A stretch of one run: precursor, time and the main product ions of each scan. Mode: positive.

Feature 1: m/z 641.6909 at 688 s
Mz = [641.6929, 639.5783, 638.8431, 623.7130, 583.7929, 574.6775, 511.7049, 510.6972, 475.3541, 385.3685, 358.3824, 344.3743, 320.3586, 282.1109, 260.3193, 228.2593, 188.1555, 157.1425, 136.0412, 132.1369, 123.1515, 111.1211]
i = [100, 16, 17, 13, 14, 22, 12, 18, 13, 14, 14, 13, 14, 15, 12, 16, 14, 13, 13, 14, 13, 14]

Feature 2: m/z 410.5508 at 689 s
Mz = [393.4084, 391.0814, 366.3845, 307.2975, 306.2320, 292.2562, 262.0136, 261.2354, 227.1472, 189.9494, 189.1803, 186.2389, 179.2298, 172.2225, 167.1313, 159.2020, 159.0454, 158.8499, 158.1973, 141.1840, 121.0606, 98.1235]
i = [6, 8, 6, 6, 6, 6, 8, 8, 8, 6, 9, 11, 7, 12, 6, 13, 7, 9, 100, 7, 8, 10]

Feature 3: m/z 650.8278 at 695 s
Mz = [648.8232, 648.6786, 632.8214, 609.6613, 606.7391, 563.6304, 543.6564, 539.7556, 528.6860, 524.7258, 492.6972, 482.6629, 480.7081, 467.6616, 366.4387, 300.3755, 298.3621, 231.1988, 152.1790, 139.1320, 125.1059, 114.1049]
i = [52, 42, 49, 41, 46, 39, 38, 69, 48, 46, 52, 45, 50, 100, 40, 75, 41, 41, 49, 45, 43, 48]

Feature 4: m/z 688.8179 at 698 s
Mz = [688.8197, 686.9526, 686.8038, 686.7574, 686.6260, 685.7570, 672.8030, 651.7398, 601.7682, 563.6401, 538.6839, 482.6607, 471.4333, 467.6741, 318.3033, 221.2002, 211.2697, 166.1460, 133.1221, 119.1001, 111.1259, 107.1158]
i = [100, 6, 6, 12, 6, 9, 6, 5, 5, 6, 5, 5, 5, 5, 5, 5, 5, 5, 7, 5, 5, 5]

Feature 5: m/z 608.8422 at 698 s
Mz = [608.8409, 606.1606, 605.7480, 604.4243, 554.7427, 554.0515, 551.7609, 538.7474, 520.7287, 506.7088, 492.6926, 369.4204, 339.3821, 330.8136, 330.2605, 313.3533, 309.3646, 302.2272, 200.2541, 189.1723, 187.2005, 161.1789]
i = [68, 28, 35, 33, 26, 26, 31, 36, 100, 25, 34, 26, 39, 29, 26, 33, 28, 30, 25, 29, 35, 25]

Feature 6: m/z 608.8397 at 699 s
Mz = [606.8582, 592.8228, 565.6589, 539.7448, 522.7501, 521.7466, 520.7288, 494.6737, 492.6850, 464.6571, 412.0705, 343.4199, 337.3676, 313.3647, 311.3497, 308.3519, 295.3155, 169.2037, 135.1501, 118.1144, 98.1351, 97.0940]
i = [26, 29, 23, 30, 31, 37, 100, 35, 27, 28, 23, 28, 25, 38, 27, 26, 24, 26, 27, 29, 23, 23]

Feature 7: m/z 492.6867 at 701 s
Mz = [492.6858, 490.6699, 490.4496, 490.2447, 480.3773, 478.6613, 472.5140, 459.5528, 457.8582, 452.4756, 436.8098, 389.4218, 308.3701, 291.2697, 267.1733, 254.3202, 166.1448, 144.1156, 141.1666, 137.1260, 135.0388, 115.1084]
i = [100, 15, 5, 8, 5, 6, 7, 5, 6, 5, 5, 5, 5, 6, 5, 5, 5, 7, 5, 8, 5, 6]

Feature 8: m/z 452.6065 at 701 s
Mz = [450.4280, 436.3944, 429.3914, 420.5145, 420.4738, 329.3339, 309.2575, 270.0930, 233.2935, 200.2527, 200.1739, 197.1839, 190.9278, 182.2302, 160.1924, 148.1580, 144.1753, 142.1107, 124.1208, 121.1396, 93.0944]
i = [44, 61, 57, 81, 73, 39, 62, 62, 56, 57, 60, 60, 73, 73, 41, 80, 67, 94, 77, 100, 85]

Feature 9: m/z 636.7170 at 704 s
Mz = [634.8158, 634.6909, 618.6874, 339.3380, 337.3181, 284.3333, 283.3223, 282.3153, 268.3335, 266.3141, 265.3074, 264.3051, 252.2999, 250.2856, 249.2598, 246.9395, 245.2555, 238.8103, 139.1606, 135.1354, 130.0765, 95.0984]
i = [8, 7, 7, 8, 16, 5, 7, 26, 9, 8, 15, 100, 13, 14, 5, 5, 7, 5, 5, 5, 5, 5]

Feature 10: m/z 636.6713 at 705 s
Mz = [634.7635, 634.6371, 600.6469, 538.6315, 522.6227, 510.5923, 466.5683, 403.4648, 339.3057, 337.2913, 283.3027, 282.3305, 282.2986, 268.3123, 266.2949, 265.2894, 264.2859, 252.2833, 250.2678, 247.2563, 125.1096, 109.1076]
i = [16, 8, 5, 6, 5, 4, 6, 5, 5, 6, 13, 7, 23, 6, 6, 18, 100, 6, 7, 6, 6, 5]

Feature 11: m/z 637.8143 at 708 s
Mz = [634.9048, 619.8057, 618.8039, 553.8329, 538.7426, 520.7286, 511.7158, 510.7093, 492.6911, 483.6686, 466.6631, 382.3799, 366.4467, 324.3911, 283.3399, 239.0395, 238.2901, 223.9443, 190.1831, 125.1105, 97.1280, 95.1126]
i = [64, 95, 99, 58, 67, 88, 56, 69, 56, 81, 100, 69, 60, 53, 55, 62, 55, 53, 70, 54, 75, 74]

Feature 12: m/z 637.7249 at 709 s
Mz = [634.8085, 618.6987, 600.7824, 510.6217, 509.6204, 459.0616, 381.2652, 354.4163, 352.1743, 283.3246, 282.3505, 282.3169, 270.2827, 269.3389, 265.3108, 264.3053, 252.3046, 250.2913, 194.1186, 133.1081, 125.1497, 116.1043]
i = [10, 7, 7, 8, 7, 6, 6, 8, 6, 7, 8, 25, 8, 7, 19, 100, 13, 18, 6, 7, 7, 7]

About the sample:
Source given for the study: Pseudomonas aeruginosa group
MS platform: maXis
Setting: pH 5
Material: sputum culture in artificial CF medium
Data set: WinCF pH Experiments
